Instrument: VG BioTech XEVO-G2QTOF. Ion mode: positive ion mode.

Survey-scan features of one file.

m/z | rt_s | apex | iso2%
253.154 | 130 | 9.3e3 | 2
413.191 | 130 | 4.4e3 | -
265.135 | 130 | 1.6e3 | -
258.128 | 130 | 2.5e3 | -
153.594 | 131 | 2.5e3 | -
306.181 | 132 | 6.9e3 | -
234.112 | 132 | 4.7e3 | -
400.146 | 133 | 1.6e3 | -
251.139 | 133 | 1.2e5 | -
232.097 | 133 | 1.5e3 | -
427.150 | 134 | 2.3e3 | -
264.129 | 134 | 2.6e3 | -
301.105 | 135 | 2.4e3 | -
250.131 | 136 | 9.1e3 | -
385.176 | 136 | 4.7e3 | -
425.665 | 136 | 2.1e3 | -
121.084 | 136 | 1.7e3 | -
241.618 | 136 | 1.6e3 | -
499.256 | 136 | 2.3e3 | -
166.086 | 137 | 2.7e4 | -
120.081 | 137 | 1.8e4 | -
426.168 | 137 | 1.5e3 | -
265.136 | 138 | 1.5e3 | -
427.147 | 138 | 1.5e3 | -
413.192 | 138 | 4.2e3 | -
427.152 | 138 | 1.6e3 | -
197.081 | 138 | 1.5e3 | -
425.163 | 139 | 4.1e3 | -
601.204 | 139 | 4.7e3 | -
425.665 | 140 | 2.1e3 | -
603.219 | 140 | 2.6e4 | 7
602.209 | 140 | 2.0e3 | -
316.166 | 141 | 2.2e3 | -
334.176 | 141 | 1.8e3 | -
619.215 | 141 | 1.7e3 | -
633.230 | 141 | 1.6e3 | -
293.612 | 141 | 1.9e3 | -
322.212 | 142 | 1.6e3 | -
279.134 | 143 | 1.3e4 | 2
502.274 | 144 | 4.9e3 | -
